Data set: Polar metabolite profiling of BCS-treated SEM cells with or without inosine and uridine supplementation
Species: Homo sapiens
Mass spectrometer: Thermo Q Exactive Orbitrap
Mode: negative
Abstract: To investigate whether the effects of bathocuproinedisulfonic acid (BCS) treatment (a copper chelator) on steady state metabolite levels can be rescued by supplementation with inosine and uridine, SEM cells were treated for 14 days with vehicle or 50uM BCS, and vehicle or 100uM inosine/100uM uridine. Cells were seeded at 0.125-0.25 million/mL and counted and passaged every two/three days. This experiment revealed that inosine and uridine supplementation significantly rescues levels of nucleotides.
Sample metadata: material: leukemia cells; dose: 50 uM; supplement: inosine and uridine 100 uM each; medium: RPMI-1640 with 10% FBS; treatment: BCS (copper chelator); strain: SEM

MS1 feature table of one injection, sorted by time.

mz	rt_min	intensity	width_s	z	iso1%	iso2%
533.059	16.12	6.0e4	18	-	-	-
137.045	16.12	2.8e4	15	-	-	-
250.145	16.12	1.9e4	12	-	-	-
112.990	16.14	1.7e5	16	-	-	-
134.962	16.14	3.7e4	72	-	-	-
260.929	16.14	2.4e4	12	-	-	-
178.052	16.14	2.3e4	45	-	-	-
197.978	16.16	2.7e4	23	-	-	-
334.896	16.16	2.1e4	12	-	-	-
194.988	16.16	2.0e4	16	-	-	-
149.037	16.16	2.0e4	9	-	-	-
188.021	16.18	2.3e4	27	-	-	-
234.992	16.18	2.1e4	30	-	-	-
135.058	16.18	1.8e4	7	-	-	-
302.052	16.20	4.5e4	10	-	-	-
304.068	16.20	3.2e4	10	-	-	-
130.089	16.20	2.4e4	9	-	-	-
199.026	16.20	2.3e4	17	-	-	-
219.042	16.20	2.2e4	39	-	-	-
261.966	16.22	9.7e4	39	-	-	-
222.983	16.22	2.7e4	72	-	-	-
173.046	16.22	2.4e4	22	-	-	-
118.006	16.22	2.4e4	35	-	-	-
426.022	16.22	2.3e4	52	-	-	-
278.947	16.22	1.9e4	9	-	-	-
358.881	16.24	4.0e4	129	-	-	-
126.987	16.24	2.7e4	56	-	-	-
485.134	16.24	2.4e4	23	-	-	-
215.014	16.24	2.2e4	54	-	-	-
150.003	16.24	2.1e4	10	-	-	-
145.985	16.24	1.9e4	7	-	-	-
129.021	16.26	1.1e6	11	-	-	-
99.009	16.26	4.1e5	79	-	-	-
216.052	16.26	2.2e4	50	-	-	-
252.994	16.26	2.1e4	10	-	-	-
108.023	16.26	1.8e4	17	-	-	-
193.025	16.28	2.5e4	13	-	-	-
234.922	16.28	2.3e4	17	-	-	-
360.888	16.28	2.0e4	34	-	-	-
312.894	16.30	3.6e4	89	-	-	-
